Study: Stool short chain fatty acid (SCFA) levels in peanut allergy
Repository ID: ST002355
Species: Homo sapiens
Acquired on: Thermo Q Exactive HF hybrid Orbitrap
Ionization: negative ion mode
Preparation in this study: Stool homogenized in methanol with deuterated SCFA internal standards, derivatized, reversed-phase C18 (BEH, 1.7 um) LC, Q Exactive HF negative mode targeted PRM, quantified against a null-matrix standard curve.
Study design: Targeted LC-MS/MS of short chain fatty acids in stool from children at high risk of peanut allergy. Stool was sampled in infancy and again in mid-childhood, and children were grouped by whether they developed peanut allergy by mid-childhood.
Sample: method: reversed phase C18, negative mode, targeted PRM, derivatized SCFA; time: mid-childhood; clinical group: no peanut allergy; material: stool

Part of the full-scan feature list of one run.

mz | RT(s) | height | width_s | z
315.1393 | 571 | 2.1e4 | 3 | -
244.1540 | 571 | 1.4e4 | 10 | -
216.9927 | 572 | 2.1e4 | 1 | -
289.0320 | 572 | 1.8e4 | 30 | -
425.0257 | 572 | 1.6e4 | 3 | -
279.9547 | 572 | 1.5e4 | 31 | -
209.0815 | 572 | 1.7e4 | 4 | -
335.0536 | 572 | 1.8e4 | 3 | -
287.9057 | 572 | 1.4e4 | 29 | -
361.0134 | 572 | 1.3e4 | 24 | -
267.0098 | 572 | 1.3e4 | 78 | -
264.9345 | 573 | 1.2e4 | 28 | -
187.0182 | 573 | 1.2e4 | 33 | -
154.9953 | 573 | 7.7e3 | 3 | -
234.7615 | 573 | 2.6e4 | 4 | -
198.9222 | 573 | 1.3e4 | 40 | -
216.9369 | 573 | 8.2e3 | 7 | -
298.1564 | 573 | 6.9e3 | 2 | -
327.0049 | 573 | 1.5e4 | 11 | -
236.9989 | 573 | 1.2e4 | 77 | -
267.9089 | 573 | 8.5e3 | 26 | -
234.9117 | 574 | 8.8e3 | 17 | -
162.9979 | 574 | 8.6e3 | 6 | -
365.0443 | 574 | 8.5e3 | 7 | -
207.0047 | 574 | 9.2e3 | 7 | -
283.9471 | 574 | 6.0e3 | 2 | -
327.9740 | 574 | 1.1e4 | 42 | -
219.8452 | 574 | 8.8e3 | 1 | -
455.0147 | 574 | 7.4e3 | 4 | -
242.1760 | 574 | 1.5e4 | 13 | -
216.0129 | 574 | 7.2e3 | 4 | -
317.8305 | 574 | 6.6e3 | 2 | -
285.0368 | 575 | 1.3e4 | 53 | -
184.8891 | 575 | 8.1e3 | 2 | -
207.8780 | 575 | 6.2e3 | 3 | -
235.8623 | 575 | 1.9e4 | 6 | -
227.1287 | 575 | 1.8e4 | 3 | -
346.9975 | 575 | 9.9e3 | 4 | -
356.0235 | 575 | 8.5e3 | 11 | -
409.0506 | 575 | 8.0e3 | 9 | -
250.1449 | 575 | 7.7e3 | 3 | -
375.8782 | 575 | 7.5e3 | 5 | -
174.9147 | 575 | 7.4e3 | 4 | -
172.8295 | 575 | 9.4e3 | 7 | -
242.0137 | 575 | 7.6e3 | 3 | -
181.0090 | 575 | 6.4e3 | 3 | -
215.0133 | 576 | 9.1e3 | 8 | -
327.0277 | 576 | 6.7e3 | 2 | -
190.9931 | 576 | 2.4e4 | 30 | -
437.2759 | 576 | 1.9e4 | 14 | -
187.8882 | 576 | 1.0e4 | 4 | -
294.0102 | 576 | 7.2e3 | 1 | -
429.0005 | 577 | 8.8e3 | 18 | -
151.0391 | 577 | 1.5e4 | 16 | -
224.9211 | 577 | 7.1e3 | 4 | -
407.0350 | 577 | 7.0e3 | 3 | -
361.0495 | 577 | 6.7e3 | 2 | -
286.9124 | 577 | 6.7e3 | 4 | -
275.9061 | 577 | 6.4e3 | 3 | -
171.9799 | 577 | 1.2e4 | 3 | -
207.9842 | 577 | 5.5e3 | 2 | -
235.9900 | 577 | 2.0e4 | 10 | -
235.8635 | 577 | 1.0e4 | 2 | -
259.0205 | 577 | 7.1e3 | 2 | -
318.8751 | 577 | 6.4e3 | 3 | -
247.9237 | 578 | 7.5e3 | 4 | -
250.8875 | 578 | 1.1e4 | 77 | -
212.9977 | 578 | 9.6e3 | 3 | -
242.9861 | 578 | 9.1e3 | 2 | -
258.9811 | 578 | 8.2e3 | 4 | -
375.0086 | 578 | 7.1e3 | 3 | -
186.9982 | 578 | 6.9e3 | 1 | -
273.9185 | 579 | 1.1e4 | 49 | -
375.0287 | 579 | 8.9e3 | 8 | -
245.0046 | 579 | 8.5e3 | 17 | -
166.9260 | 579 | 8.5e3 | 7 | -
286.9924 | 579 | 7.0e3 | 2 | -
306.9823 | 579 | 7.0e3 | 3 | -
248.0799 | 579 | 1.0e4 | 16 | -
299.0525 | 579 | 9.0e3 | 8 | -
224.9955 | 579 | 8.2e3 | 2 | -
302.8992 | 579 | 7.6e3 | 6 | -
219.8622 | 579 | 6.8e3 | 2 | -
203.8440 | 579 | 8.5e3 | 7 | -
287.0119 | 579 | 7.0e3 | 1 | -
195.0069 | 579 | 6.5e3 | 3 | -
187.0381 | 580 | 8.4e3 | 5 | -
166.9071 | 580 | 7.1e3 | 4 | -
229.9008 | 580 | 6.8e3 | 5 | -
457.0320 | 580 | 6.2e3 | 1 | -
375.8781 | 580 | 8.0e3 | 12 | -
366.9836 | 580 | 7.4e3 | 1 | -
259.9338 | 580 | 6.8e3 | 2 | -
219.8451 | 580 | 6.0e3 | 2 | -
440.1327 | 580 | 2.6e4 | 3 | -
318.0924 | 580 | 2.4e4 | 3 | -
290.9914 | 580 | 1.1e4 | 14 | -
329.2336 | 580 | 1.1e4 | 4 | -
259.8559 | 580 | 8.2e3 | 2 | -
347.0129 | 580 | 7.6e3 | 5 | -
398.9900 | 580 | 7.2e3 | 2 | -
476.1095 | 581 | 1.2e4 | 2 | -
257.0253 | 581 | 9.1e3 | 16 | -
247.9236 | 581 | 8.3e3 | 2 | -
219.0082 | 581 | 7.3e3 | 3 | -
221.9026 | 581 | 6.9e3 | 4 | -
280.0107 | 581 | 1.1e4 | 9 | -
311.8336 | 581 | 9.7e3 | 34 | -
156.8939 | 581 | 9.4e3 | 8 | -
307.8906 | 581 | 7.3e3 | 2 | -
249.0191 | 581 | 7.0e3 | 4 | -
154.9953 | 581 | 5.9e3 | 3 | -
350.8586 | 581 | 9.0e3 | 13 | -
250.1449 | 581 | 7.0e3 | 2 | -
403.8785 | 581 | 6.7e3 | 4 | -
379.1563 | 581 | 7.7e3 | 13 | -
340.2034 | 581 | 7.3e3 | 7 | -
212.9952 | 582 | 1.5e4 | 37 | -
315.0738 | 582 | 1.2e4 | 2 | -
425.0258 | 582 | 8.8e3 | 7 | -
242.9861 | 582 | 6.8e3 | 2 | -
163.9405 | 582 | 1.1e4 | 16 | -
187.0381 | 582 | 9.5e3 | 2 | -
466.9973 | 582 | 7.5e3 | 6 | -
196.9837 | 582 | 7.1e3 | 3 | -
281.0256 | 582 | 8.1e3 | 2 | -
204.9889 | 582 | 6.5e3 | 3 | -
252.9942 | 582 | 6.4e3 | 3 | -
197.0026 | 582 | 8.2e3 | 8 | -
184.8891 | 582 | 7.2e3 | 4 | -
174.9256 | 583 | 8.9e3 | 3 | -
203.8440 | 583 | 8.2e3 | 4 | -
366.9836 | 583 | 7.9e3 | 3 | -
455.0143 | 583 | 7.1e3 | 5 | -
261.0166 | 583 | 2.4e4 | 13 | -
431.2289 | 583 | 1.1e4 | 2 | -
159.9810 | 583 | 7.4e3 | 5 | -
435.0281 | 583 | 7.0e3 | 4 | -
459.0476 | 583 | 6.7e3 | 2 | -
286.9761 | 583 | 1.9e4 | 9 | -
307.8750 | 583 | 8.3e3 | 4 | -
185.0062 | 583 | 7.2e3 | 4 | -
174.9980 | 584 | 1.7e4 | 10 | -
168.8355 | 584 | 1.0e4 | 41 | -
219.9497 | 584 | 7.1e3 | 7 | -
226.9005 | 584 | 6.5e3 | 3 | -
164.9280 | 584 | 1.1e4 | 5 | -
234.9834 | 584 | 7.5e3 | 6 | -
301.0318 | 584 | 6.5e3 | 2 | -
207.8772 | 584 | 5.6e3 | 3 | -
392.0047 | 584 | 8.2e3 | 2 | -
435.0079 | 584 | 7.2e3 | 5 | -
257.0217 | 584 | 7.0e3 | 3 | -
174.9142 | 584 | 7.8e3 | 10 | -
245.0215 | 584 | 7.0e3 | 3 | -
333.8984 | 584 | 6.9e3 | 4 | -
200.9190 | 584 | 6.5e3 | 4 | -
461.0068 | 584 | 6.3e3 | 3 | -
307.8906 | 584 | 6.0e3 | 2 | -
235.0975 | 585 | 1.0e4 | 5 | -
195.0046 | 585 | 8.7e3 | 11 | -
259.8561 | 585 | 7.0e3 | 3 | -
214.9936 | 585 | 6.5e3 | 1 | -
230.9087 | 585 | 8.2e3 | 5 | -
184.8891 | 585 | 7.7e3 | 4 | -
304.9174 | 585 | 8.4e3 | 7 | -
305.2158 | 585 | 8.4e3 | 6 | -
302.8991 | 585 | 7.8e3 | 3 | -
187.0382 | 585 | 7.5e3 | 4 | -
433.8715 | 585 | 6.7e3 | 5 | -
199.8991 | 586 | 1.3e4 | 70 | -
347.0132 | 586 | 8.0e3 | 4 | -
279.0262 | 586 | 6.7e3 | 3 | -
233.9466 | 586 | 6.1e3 | 3 | -
333.9383 | 586 | 6.5e3 | 5 | -
365.0443 | 586 | 1.0e4 | 14 | -
215.0133 | 586 | 8.3e3 | 4 | -
434.9912 | 586 | 8.3e3 | 4 | -
382.9948 | 586 | 8.2e3 | 7 | -
243.9468 | 586 | 7.6e3 | 4 | -
317.8305 | 586 | 7.3e3 | 3 | -
409.0506 | 586 | 8.5e3 | 8 | -
156.8939 | 586 | 8.3e3 | 8 | -
160.8412 | 586 | 7.3e3 | 1 | -
286.9924 | 586 | 7.1e3 | 3 | -
329.0432 | 586 | 6.4e3 | 2 | -
201.9320 | 586 | 6.2e3 | 2 | -
160.8918 | 587 | 8.9e3 | 26 | -
176.9514 | 587 | 8.8e3 | 10 | -
187.9412 | 587 | 8.3e3 | 18 | -
219.0083 | 587 | 7.8e3 | 3 | -
162.8382 | 587 | 7.4e3 | 6 | -
230.9088 | 587 | 7.6e3 | 3 | -
397.0104 | 587 | 7.4e3 | 6 | -
298.1451 | 587 | 6.8e3 | 1 | -
261.8924 | 587 | 6.4e3 | 2 | -
375.2392 | 587 | 1.5e4 | 4 | -
326.0163 | 587 | 8.9e3 | 21 | -
366.9836 | 587 | 7.6e3 | 2 | -
155.8732 | 587 | 7.3e3 | 13 | -
349.0493 | 587 | 6.9e3 | 5 | -
281.0255 | 587 | 6.1e3 | 2 | -
223.9018 | 587 | 1.2e4 | 62 | -
310.0015 | 587 | 7.1e3 | 2 | -
340.2035 | 588 | 7.4e3 | 5 | -
329.0070 | 588 | 1.1e4 | 39 | -
329.2336 | 588 | 8.7e3 | 2 | -
208.9839 | 588 | 7.9e3 | 6 | -
229.9008 | 588 | 7.1e3 | 1 | -
375.0086 | 588 | 7.0e3 | 8 | -
217.0090 | 588 | 7.2e3 | 3 | -
257.0218 | 588 | 6.9e3 | 6 | -
229.8741 | 588 | 1.0e4 | 32 | -
406.0203 | 588 | 8.4e3 | 3 | -
159.9810 | 588 | 7.2e3 | 2 | -
299.0525 | 589 | 8.3e3 | 7 | -
295.0000 | 589 | 7.8e3 | 10 | -
307.8907 | 589 | 6.8e3 | 3 | -
282.9538 | 589 | 9.2e3 | 29 | -
291.0273 | 589 | 7.9e3 | 7 | -
236.9954 | 589 | 7.6e3 | 5 | -
254.9898 | 589 | 1.2e4 | 53 | -
265.8900 | 589 | 9.9e3 | 39 | -
166.9260 | 589 | 9.0e3 | 11 | -
247.9845 | 590 | 8.7e3 | 12 | -
466.9974 | 590 | 9.2e3 | 8 | -
260.0044 | 590 | 8.1e3 | 4 | -
308.9164 | 590 | 9.3e3 | 34 | -
262.9923 | 590 | 8.9e3 | 5 | -
439.0032 | 590 | 8.7e3 | 18 | -
172.8295 | 590 | 8.0e3 | 4 | -
259.8560 | 590 | 7.3e3 | 3 | -
272.0951 | 590 | 1.0e4 | 1 | -
197.0026 | 590 | 1.0e4 | 7 | -
219.9498 | 590 | 7.4e3 | 2 | -
160.8412 | 590 | 6.2e3 | 3 | -
235.9898 | 591 | 2.0e4 | 29 | -
170.9867 | 591 | 1.4e4 | 19 | -
251.0511 | 591 | 1.2e4 | 31 | -
232.9350 | 591 | 9.7e3 | 43 | -
235.8636 | 591 | 8.7e3 | 1 | -
409.0307 | 591 | 8.1e3 | 3 | -
203.8440 | 591 | 6.8e3 | 2 | -
207.9839 | 591 | 6.0e3 | 2 | -
250.1448 | 591 | 5.7e3 | 2 | -
153.9323 | 591 | 1.2e4 | 71 | -
461.0071 | 591 | 7.4e3 | 6 | -
338.0762 | 591 | 2.3e4 | 3 | -
368.9770 | 591 | 2.1e4 | 3 | -
236.7589 | 591 | 1.0e4 | 1 | -
199.0007 | 591 | 8.0e3 | 3 | -
271.0860 | 591 | 1.8e4 | 3 | -
316.0940 | 591 | 1.2e4 | 3 | -
388.0240 | 591 | 1.1e4 | 3 | -
265.0670 | 591 | 8.3e3 | 8 | -
166.9071 | 591 | 7.9e3 | 3 | -
453.0190 | 591 | 7.7e3 | 4 | -
227.0113 | 591 | 6.2e3 | 2 | -
174.9972 | 592 | 1.3e4 | 13 | -
330.8994 | 592 | 9.0e3 | 9 | -
366.9787 | 592 | 2.5e4 | 3 | -
296.9975 | 592 | 7.6e3 | 2 | -
398.9899 | 592 | 7.3e3 | 4 | -
407.0351 | 592 | 7.1e3 | 2 | -
405.0007 | 592 | 9.5e3 | 12 | -
257.0253 | 592 | 8.7e3 | 15 | -
275.0124 | 592 | 8.3e3 | 7 | -
208.9839 | 592 | 7.5e3 | 5 | -
328.9868 | 592 | 7.0e3 | 3 | -
430.9963 | 592 | 6.8e3 | 3 | -
406.0202 | 593 | 7.5e3 | 3 | -
248.9994 | 593 | 7.1e3 | 4 | -
333.9383 | 593 | 7.1e3 | 2 | -
339.0284 | 593 | 2.4e4 | 53 | -
215.1286 | 593 | 8.3e3 | 7 | -
295.0019 | 593 | 7.8e3 | 2 | -
155.8733 | 593 | 6.9e3 | 3 | -
232.9444 | 594 | 6.2e3 | 3 | -
261.0002 | 594 | 8.1e3 | 3 | -
459.0477 | 594 | 7.9e3 | 12 | -
224.9954 | 594 | 1.4e4 | 18 | -
224.9790 | 594 | 1.4e4 | 15 | -
215.0133 | 594 | 8.3e3 | 12 | -
243.9468 | 594 | 6.0e3 | 3 | -
154.9916 | 594 | 6.2e3 | 3 | -
234.9341 | 595 | 9.6e3 | 9 | -
230.9888 | 595 | 9.6e3 | 3 | -
226.0290 | 595 | 8.9e3 | 2 | -
356.0236 | 595 | 8.1e3 | 4 | -
409.0507 | 595 | 6.6e3 | 3 | -
262.9952 | 595 | 1.3e4 | 12 | -
434.9912 | 595 | 9.0e3 | 8 | -
187.8882 | 595 | 7.8e3 | 8 | -
375.2392 | 595 | 1.3e4 | 3 | -
397.0105 | 595 | 9.0e3 | 4 | -
347.0129 | 595 | 7.7e3 | 2 | -
349.0495 | 595 | 7.4e3 | 1 | -
227.0115 | 595 | 7.3e3 | 3 | -
322.8870 | 595 | 6.4e3 | 3 | -
273.0006 | 596 | 1.4e4 | 17 | -
279.0262 | 596 | 7.6e3 | 1 | -
245.0215 | 596 | 6.4e3 | 2 | -
214.9934 | 596 | 9.3e3 | 16 | -
198.9999 | 596 | 6.3e3 | 2 | -
329.0432 | 596 | 8.9e3 | 14 | -
270.9813 | 596 | 1.3e4 | 10 | -
391.1263 | 597 | 1.9e4 | 3 | -
272.8991 | 597 | 7.8e3 | 2 | -
159.9809 | 597 | 6.7e3 | 2 | -
336.1760 | 597 | 2.0e4 | 6 | -
359.0113 | 597 | 8.3e3 | 2 | -
257.0018 | 597 | 7.0e3 | 2 | -
366.1041 | 597 | 1.3e4 | 2 | -
475.2916 | 597 | 8.9e3 | 2 | -
367.0237 | 597 | 8.7e3 | 6 | -
227.0108 | 597 | 8.1e3 | 3 | -
396.9944 | 597 | 7.7e3 | 4 | -
236.9954 | 597 | 7.7e3 | 2 | -
461.0071 | 597 | 7.5e3 | 6 | -
331.0798 | 598 | 9.9e3 | 2 | -
159.8930 | 598 | 8.1e3 | 12 | -
304.9174 | 598 | 8.1e3 | 4 | -
375.0287 | 598 | 6.5e3 | 2 | -
457.0319 | 598 | 8.7e3 | 6 | -
409.0507 | 598 | 8.6e3 | 4 | -
269.0019 | 598 | 8.5e3 | 3 | -
342.0077 | 598 | 6.7e3 | 3 | -
322.8870 | 598 | 6.6e3 | 3 | -
359.9984 | 598 | 7.8e3 | 7 | -
314.8742 | 598 | 6.6e3 | 2 | -
303.2179 | 599 | 1.2e4 | 3 | -
228.9027 | 599 | 9.2e3 | 7 | -
277.8768 | 599 | 1.2e4 | 80 | -
164.9280 | 599 | 1.1e4 | 5 | -
365.0443 | 599 | 1.1e4 | 41 | -
347.0128 | 599 | 1.0e4 | 2 | -
392.0048 | 599 | 1.0e4 | 51 | -
166.0137 | 599 | 9.5e3 | 35 | -
375.8781 | 599 | 8.2e3 | 12 | -
453.0187 | 599 | 7.1e3 | 5 | -
187.9413 | 599 | 6.8e3 | 3 | -
251.0926 | 599 | 1.1e4 | 10 | -
409.0306 | 599 | 9.3e3 | 2 | -
203.8440 | 599 | 7.4e3 | 4 | -
248.0799 | 599 | 9.2e3 | 4 | -
216.0129 | 599 | 7.3e3 | 3 | -
322.9773 | 600 | 1.6e4 | 25 | -
207.0046 | 600 | 1.0e4 | 22 | -
245.0046 | 600 | 7.9e3 | 5 | -
475.0226 | 600 | 7.4e3 | 4 | -
159.9810 | 600 | 6.1e3 | 2 | -
333.0383 | 600 | 1.4e4 | 87 | -
330.8994 | 600 | 9.4e3 | 3 | -
466.9974 | 600 | 8.6e3 | 8 | -
204.9890 | 600 | 7.9e3 | 3 | -
267.9089 | 600 | 8.5e3 | 4 | -
156.8940 | 600 | 8.3e3 | 4 | -
153.8677 | 600 | 7.1e3 | 2 | -
350.8586 | 601 | 7.7e3 | 5 | -
419.0163 | 601 | 6.1e3 | 2 | -
286.9924 | 601 | 9.9e3 | 17 | -
299.0525 | 601 | 8.0e3 | 6 | -
186.9982 | 601 | 7.4e3 | 3 | -
178.9930 | 601 | 1.1e4 | 41 | -
187.8882 | 601 | 8.5e3 | 3 | -
281.0419 | 601 | 8.4e3 | 4 | -
278.9870 | 601 | 1.2e4 | 6 | -
236.9790 | 601 | 9.8e3 | 28 | -
367.0237 | 601 | 8.4e3 | 2 | -
163.9405 | 601 | 8.0e3 | 12 | -
185.0272 | 601 | 8.0e3 | 2 | -
196.9838 | 601 | 7.3e3 | 2 | -
394.9761 | 602 | 9.5e3 | 3 | -
347.0130 | 602 | 9.3e3 | 3 | -
441.0206 | 602 | 8.3e3 | 5 | -
227.0113 | 602 | 7.7e3 | 6 | -
279.0262 | 602 | 6.9e3 | 4 | -
230.9888 | 602 | 8.6e3 | 8 | -
229.9009 | 602 | 7.5e3 | 3 | -
199.0009 | 602 | 7.4e3 | 4 | -
415.0578 | 602 | 7.1e3 | 1 | -
242.9894 | 602 | 9.4e3 | 11 | -
242.8747 | 602 | 7.3e3 | 2 | -
212.9972 | 602 | 1.2e4 | 40 | -
293.0227 | 602 | 8.0e3 | 10 | -
256.1019 | 603 | 1.1e4 | 3 | -
237.9246 | 603 | 1.1e4 | 32 | -
159.9810 | 603 | 9.3e3 | 3 | -
239.0144 | 603 | 9.1e3 | 10 | -
443.8659 | 603 | 7.4e3 | 1 | -
196.9465 | 603 | 7.0e3 | 3 | -
356.9794 | 603 | 1.1e4 | 5 | -
271.0376 | 603 | 9.6e3 | 10 | -
409.0307 | 603 | 8.1e3 | 6 | -
217.9279 | 603 | 2.5e4 | 3 | -
262.9952 | 603 | 1.8e4 | 59 | -
282.9497 | 603 | 1.1e4 | 74 | -
407.0351 | 603 | 7.5e3 | 2 | -
342.8214 | 604 | 1.8e4 | 4 | -
388.9860 | 604 | 1.1e4 | 8 | -
